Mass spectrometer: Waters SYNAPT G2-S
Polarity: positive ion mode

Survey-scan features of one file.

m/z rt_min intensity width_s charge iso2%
217.106 0.12 2.0e2 12 - -
163.041 0.14 3.9e2 24 - -
372.899 0.14 1.7e2 8 - -
314.900 0.16 2.8e2 13 - -
304.918 0.16 2.3e2 18 - -
286.959 0.19 3.6e2 13 - -
364.883 0.19 2.6e2 14 - -
328.936 0.19 1.9e2 15 - -
306.915 0.21 2.2e2 8 - -
190.984 0.23 3.0e2 7 - -
342.894 0.23 2.5e2 14 - -
274.928 0.23 2.3e2 13 - -
336.863 0.23 1.6e2 9 - -
248.956 0.24 2.1e2 8 - -
432.846 0.26 2.0e2 14 - -
112.956 0.26 1.8e2 12 - -
236.947 0.28 2.5e2 10 - -
378.896 0.28 2.4e2 13 - -
332.917 0.28 2.3e2 8 - -
398.909 0.28 1.8e2 13 - -
206.006 0.28 1.6e2 7 - -
234.943 0.31 3.6e2 9 - -
256.920 0.31 3.0e2 12 - -
438.866 0.31 2.5e2 22 - -
296.909 0.31 2.2e2 12 - -
311.885 0.31 2.2e2 12 - -
186.962 0.31 2.1e2 14 - -
179.064 0.31 2.1e2 22 - -
285.908 0.31 1.6e2 9 - -
355.875 0.32 2.0e2 10 - -
185.970 0.32 1.7e2 11 - -
426.905 0.34 2.3e2 7 - -
240.944 0.34 2.0e2 9 - -
250.979 0.34 1.7e2 10 - -
103.017 0.36 3.3e2 6 - -
238.984 0.36 2.9e2 23 - -
284.934 0.36 2.8e2 5 - -
270.919 0.36 2.5e2 13 - -
182.980 0.36 1.7e2 9 - -
328.884 0.37 3.3e2 10 - -
269.950 0.37 2.7e2 16 - -
236.975 0.37 2.0e2 9 - -
458.875 0.37 1.9e2 6 - -
210.988 0.37 1.8e2 19 - -
283.929 0.37 1.7e2 17 - -
242.950 0.39 2.2e2 15 - -
268.953 0.41 2.5e2 6 - -
352.874 0.41 1.9e2 4 - -
272.946 0.41 1.8e2 9 - -
336.880 0.41 1.7e2 6 - -
258.955 0.43 5.5e2 7 - -
228.933 0.43 2.3e2 21 - -
340.924 0.43 2.2e2 19 - -
251.959 0.43 2.0e2 29 - -
246.945 0.43 1.7e2 9 - -
296.959 0.43 1.7e2 16 - -
174.967 0.44 1.1e3 4 - -
129.015 0.44 1.0e3 4 - -
198.940 0.44 8.8e2 6 - -
206.917 0.44 7.2e2 5 - -
172.935 0.44 7.1e2 5 - -
144.993 0.44 6.4e2 6 - -
230.890 0.44 6.3e2 8 - -
212.921 0.44 5.8e2 7 - -
242.947 0.44 4.6e2 9 - -
111.011 0.44 4.0e2 6 - -
328.890 0.44 3.9e2 7 - -
250.912 0.44 3.6e2 8 - -
205.921 0.44 3.4e2 10 - -
252.945 0.44 3.2e2 7 - -
132.966 0.44 3.1e2 7 - -
224.937 0.44 2.5e2 8 - -
354.864 0.44 2.4e2 9 - -
139.988 0.44 2.3e2 20 - -
243.951 0.44 2.2e2 7 - -
342.902 0.44 2.2e2 15 - -
194.909 0.44 2.0e2 17 - -
167.961 0.44 1.9e2 8 - -
286.920 0.44 1.9e2 6 - -
188.907 0.44 1.8e2 27 - -
272.882 0.44 1.8e2 13 - -
145.953 0.44 1.8e2 16 - -
420.894 0.44 1.8e2 6 - -
241.952 0.44 1.8e2 19 - -
492.820 0.44 1.6e2 15 - -
334.909 0.46 7.1e2 7 - -
428.871 0.46 3.3e2 4 - -
212.966 0.46 3.0e2 13 - -
292.932 0.46 2.7e2 13 - -
296.919 0.46 2.5e2 14 - -
266.882 0.46 1.8e2 13 - -
182.963 0.46 1.7e2 13 - -
284.938 0.48 1.1e3 3 - -
346.906 0.48 4.7e2 5 - -
286.965 0.48 3.2e2 10 - -
312.932 0.48 2.8e2 21 - -
372.888 0.48 2.5e2 10 - -
378.922 0.48 2.4e2 14 - -
356.870 0.48 1.7e2 10 - -
208.991 0.49 3.1e2 7 - -
195.955 0.51 5.2e2 21 - -
257.968 0.51 4.7e2 19 - -
240.928 0.51 2.8e2 8 - -
240.951 0.51 2.7e2 9 - -
223.910 0.51 2.1e2 8 - -
372.882 0.51 2.0e2 15 - -
245.937 0.51 2.0e2 32 - -
208.996 0.51 1.7e2 10 - -
167.959 0.53 4.6e2 27 - -
122.969 0.53 3.4e2 10 - -
131.930 0.53 3.1e2 6 - -
310.923 0.53 3.1e2 14 - -
208.911 0.53 2.5e2 8 - -
612.767 0.53 2.1e2 8 - -
508.864 0.53 1.9e2 27 - -
251.915 0.53 1.7e2 27 - -
259.965 0.53 1.7e2 10 - -
372.899 0.53 1.7e2 21 - -
272.940 0.55 2.4e2 14 - -
368.891 0.55 2.2e2 13 - -
154.976 0.55 2.0e2 13 - -
340.930 0.55 1.7e2 10 - -
428.868 0.57 2.6e2 18 - -
218.932 0.57 2.1e2 8 - -
456.877 0.57 1.7e2 27 - -
278.906 0.59 6.4e2 17 - -
290.924 0.59 3.8e2 37 - -
268.949 0.59 2.9e2 9 - -
268.960 0.59 2.8e2 21 - -
145.037 0.59 2.8e2 5 - -
354.888 0.59 2.7e2 16 - -
237.938 0.59 2.3e2 10 - -
221.977 0.59 1.8e2 22 - -
258.965 0.61 4.7e2 17 - -
364.872 0.61 4.4e2 29 - -
259.963 0.61 2.3e2 28 - -
122.021 0.61 1.7e2 7 - -
268.922 0.63 3.6e2 7 - -
437.861 0.63 2.8e2 9 - -
196.914 0.63 1.9e2 8 - -
210.985 0.63 1.6e2 9 - -
438.869 0.64 2.8e2 12 - -
194.118 0.64 2.6e2 31 - -
367.885 0.64 2.5e2 7 - -
296.903 0.64 2.4e2 24 - -
384.933 0.64 2.3e2 17 - -
416.848 0.64 2.3e2 13 - -
137.965 0.64 2.2e2 8 - -
198.943 0.64 2.1e2 14 - -
228.923 0.64 2.0e2 21 - -
234.939 0.66 2.4e2 51 - -
346.935 0.66 2.3e2 15 - -
366.878 0.66 2.2e2 6 - -
191.989 0.66 1.9e2 24 - -
178.951 0.68 3.5e2 6 - -
378.898 0.68 2.6e2 10 - -
272.935 0.68 2.2e2 20 - -
395.879 0.68 2.1e2 12 - -
268.919 0.69 4.2e2 6 - -
244.951 0.69 2.2e2 5 - -
290.906 0.69 2.1e2 9 - -
270.920 0.69 1.9e2 6 - -
356.877 0.69 1.9e2 6 - -
300.941 0.69 1.8e2 8 - -
432.853 0.69 1.7e2 14 - -
198.986 0.71 3.3e2 14 - -
132.966 0.71 2.4e2 42 - -
282.943 0.71 2.0e2 8 - -
314.967 0.71 1.7e2 15 - -
516.848 0.71 1.7e2 16 - -
238.984 0.73 2.7e2 30 - -
236.940 0.73 2.7e2 8 - -
413.267 0.73 1.8e2 18 - -
380.953 0.73 1.7e2 8 - -
164.980 0.75 3.1e2 6 - -
212.964 0.75 2.5e2 11 - -
308.924 0.75 2.4e2 28 - -
312.932 0.75 2.2e2 11 - -
247.944 0.75 1.9e2 16 - -
272.887 0.75 1.6e2 4 - -
208.992 0.76 3.4e2 9 - -
284.895 0.76 3.1e2 8 - -
130.992 0.76 2.9e2 14 - -
402.873 0.76 2.4e2 9 - -
314.900 0.76 2.2e2 25 - -
396.905 0.76 2.2e2 15 - -
131.064 0.76 2.0e2 6 - -
363.862 0.76 1.8e2 27 - -
167.960 0.78 4.5e2 25 - -
218.942 0.78 4.0e2 8 - -
296.907 0.78 2.5e2 23 - -
497.835 0.78 2.3e2 10 - -
248.958 0.78 2.1e2 9 - -
284.927 0.78 2.1e2 21 - -
336.873 0.78 1.8e2 7 - -
236.947 0.78 1.7e2 8 - -
172.978 0.78 1.7e2 14 - -
355.875 0.78 1.6e2 11 - -
268.951 0.80 4.7e2 7 - -
227.925 0.80 2.0e2 15 - -
161.097 0.80 1.7e2 26 - -
414.853 0.81 3.2e2 13 - -
190.982 0.81 2.9e2 12 - -
142.967 0.81 1.6e2 14 - -
194.006 0.84 4.0e2 13 - -
186.966 0.84 2.2e2 42 - -
283.889 0.84 2.2e2 13 - -
251.911 0.84 2.1e2 14 - -
367.883 0.84 2.1e2 15 - -
181.977 0.84 1.9e2 8 - -
145.954 0.84 1.9e2 14 - -
279.908 0.84 1.9e2 16 - -
188.906 0.84 1.7e2 9 - -
210.977 0.86 3.0e2 11 - -
284.931 0.86 2.5e2 7 - -
311.881 0.86 2.2e2 22 - -
255.922 0.86 2.1e2 28 - -
324.898 0.86 2.0e2 14 - -
384.929 0.86 2.0e2 11 - -
208.914 0.86 1.9e2 9 - -
368.887 0.88 4.0e2 6 - -
199.181 0.88 2.3e2 24 - -
257.957 0.88 1.7e2 7 - -
370.902 0.89 5.4e2 40 - -
272.943 0.89 2.9e2 7 - -
366.929 0.89 2.6e2 12 - -
322.887 0.89 2.4e2 17 - -
344.902 0.89 2.1e2 27 - -
474.818 0.89 2.0e2 8 - -
258.927 0.89 1.9e2 12 - -
144.024 0.91 3.8e2 26 - -
286.960 0.91 3.2e2 22 - -
246.936 0.91 2.5e2 15 - -
342.895 0.91 2.3e2 19 - -
256.932 0.91 2.0e2 9 - -
430.870 0.91 2.0e2 16 - -
248.967 0.93 3.4e2 5 - -
257.970 0.93 3.3e2 18 - -
378.902 0.93 2.8e2 7 - -
380.896 0.93 2.6e2 6 - -
242.948 0.93 2.3e2 21 - -
612.763 0.93 1.9e2 10 - -
252.945 0.93 1.9e2 10 - -
399.857 0.93 1.8e2 4 - -
233.905 0.95 3.3e2 13 - -
198.941 0.95 1.9e2 18 - -
151.923 0.95 1.8e2 27 - -
154.976 0.95 1.6e2 27 - -
240.955 0.96 2.4e2 41 - -
232.953 0.96 1.8e2 6 - -
205.955 0.98 4.1e2 17 - -
364.867 0.98 3.7e2 7 - -
360.907 0.98 3.6e2 26 - -
428.866 0.98 2.8e2 14 - -
295.904 0.98 2.2e2 30 - -
492.818 0.98 2.0e2 19 - -
234.952 1.00 4.4e2 29 - -
332.912 1.00 4.1e2 5 - -
294.915 1.00 2.4e2 14 - -
328.934 1.00 2.2e2 24 - -
396.269 1.00 1.8e2 20 - -
296.902 1.00 1.8e2 12 - -
414.847 1.01 3.7e2 11 - -
256.921 1.01 3.3e2 19 - -
392.883 1.01 2.1e2 7 - -
366.867 1.01 1.7e2 9 - -
244.908 1.01 1.7e2 16 - -
268.952 1.03 3.5e2 16 - -
272.933 1.03 3.4e2 14 - -
552.798 1.03 2.3e2 12 - -
497.835 1.03 1.8e2 14 - -
324.894 1.03 1.7e2 6 - -
368.241 1.03 1.6e2 5 - -
254.934 1.05 9.7e2 12 - -
352.909 1.05 4.8e2 5 - -
290.911 1.05 2.5e2 56 - -
212.947 1.05 2.0e2 9 - -
379.902 1.05 1.9e2 7 - -
302.889 1.05 1.8e2 9 - -
508.866 1.05 1.7e2 8 - -
236.978 1.07 4.3e2 10 - -
308.924 1.07 2.4e2 6 - -
284.925 1.07 1.8e2 11 - -
258.967 1.08 3.4e2 17 - -
173.079 1.08 2.5e2 22 - -
159.957 1.08 2.5e2 26 - -
258.927 1.08 2.1e2 12 - -
234.937 1.11 2.8e2 12 - -
248.955 1.11 2.6e2 13 - -
432.853 1.11 2.6e2 22 - -
251.957 1.11 2.4e2 9 - -
430.877 1.11 1.6e2 16 - -
372.884 1.13 2.1e2 28 - -
283.887 1.13 1.9e2 13 - -
322.885 1.13 1.9e2 9 - -
218.929 1.13 1.7e2 9 - -
378.897 1.15 2.4e2 7 - -
356.870 1.15 2.0e2 17 - -
131.012 1.16 3.7e2 14 - -
227.927 1.16 3.0e2 14 - -
240.942 1.16 2.4e2 20 - -
324.900 1.16 2.0e2 14 - -
209.939 1.16 1.9e2 11 - -
368.238 1.16 1.9e2 18 - -
270.917 1.16 1.8e2 13 - -
177.128 1.16 1.8e2 41 - -
195.913 1.18 4.4e2 17 - -
302.893 1.18 2.4e2 9 - -
328.878 1.18 2.4e2 33 - -
145.038 1.18 1.9e2 9 - -
366.883 1.18 1.9e2 6 - -
130.967 1.18 1.8e2 37 - -
276.145 1.20 3.9e2 9 - -
198.996 1.20 3.5e2 10 - -
342.895 1.20 2.6e2 19 - -
163.001 1.20 2.4e2 44 - -
274.935 1.20 2.2e2 11 - -
134.040 1.20 2.0e2 34 - -
413.266 1.20 2.0e2 20 - -
306.897 1.20 1.6e2 8 - -
305.900 1.21 2.1e2 9 - -
244.950 1.23 2.4e2 29 - -
230.890 1.23 1.9e2 6 - -
334.913 1.25 4.1e2 6 - -
400.920 1.25 2.6e2 8 - -
272.934 1.25 2.5e2 14 - -
226.940 1.25 2.2e2 16 - -
187.127 1.25 2.0e2 24 - -
241.954 1.25 1.6e2 8 - -
338.931 1.27 8.7e2 63 - -
308.923 1.27 2.5e2 10 - -
126.973 1.27 2.4e2 29 - -
221.978 1.27 2.2e2 29 - -
117.936 1.27 2.1e2 20 - -
188.906 1.27 2.0e2 12 - -
242.950 1.27 1.8e2 13 - -
206.956 1.27 1.7e2 7 - -
258.953 1.28 5.0e2 34 - -
354.876 1.28 4.8e2 11 - -
332.911 1.28 3.8e2 13 - -
190.995 1.28 2.4e2 16 - -
364.878 1.28 2.3e2 11 - -
314.900 1.28 2.2e2 8 - -
368.887 1.30 4.0e2 27 - -
552.789 1.30 2.8e2 9 - -
241.019 1.30 1.7e2 10 - -
325.909 1.30 1.7e2 6 - -
286.958 1.32 2.6e2 8 - -
396.271 1.32 1.8e2 20 - -
144.103 1.33 3.0e2 8 - -
374.932 1.33 2.0e2 8 - -
130.993 1.33 1.7e2 33 - -
329.885 1.33 1.6e2 12 - -
194.118 1.35 6.8e2 16 - -
223.965 1.35 2.9e2 5 - -
194.938 1.35 2.0e2 11 - -
212.920 1.38 3.3e2 26 - -
332.916 1.38 2.9e2 11 - -
356.885 1.38 2.4e2 8 - -
173.079 1.40 4.3e2 9 - -
352.910 1.40 3.5e2 9 - -
456.874 1.40 2.5e2 16 - -
190.982 1.40 2.5e2 28 - -
356.940 1.40 2.4e2 8 - -
174.969 1.40 2.2e2 10 - -
328.892 1.40 1.9e2 17 - -
358.926 1.40 1.8e2 7 - -
310.936 1.41 8.6e2 18 - -
248.939 1.41 3.2e2 20 - -
250.978 1.41 2.9e2 26 - -
258.925 1.41 1.8e2 37 - -
182.983 1.41 1.8e2 25 - -
268.960 1.43 2.7e2 24 - -
306.903 1.43 2.2e2 4 - -
272.943 1.43 2.2e2 13 - -
247.944 1.43 2.1e2 20 - -
237.936 1.43 1.9e2 8 - -
388.914 1.43 1.8e2 15 - -
232.968 1.43 1.6e2 25 - -
354.888 1.45 3.0e2 15 - -
252.945 1.45 2.3e2 25 - -
399.855 1.45 2.1e2 14 - -
210.981 1.45 1.6e2 12 - -
377.901 1.47 3.5e2 15 - -
340.926 1.47 3.2e2 7 - -
400.913 1.47 1.6e2 13 - -
234.953 1.48 4.5e2 13 - -
308.909 1.48 2.6e2 8 - -
158.971 1.48 2.2e2 22 - -
438.866 1.48 1.7e2 17 - -
305.905 1.48 1.6e2 10 - -
188.907 1.50 1.9e2 16 - -
221.977 1.50 1.9e2 24 - -
286.962 1.52 2.5e2 21 - -
178.971 1.52 2.3e2 17 - -
336.937 1.52 1.8e2 17 - -
272.885 1.52 1.7e2 10 - -
206.138 1.53 4.8e2 5 - -
354.881 1.53 4.3e2 9 - -
306.910 1.53 3.7e2 14 - -
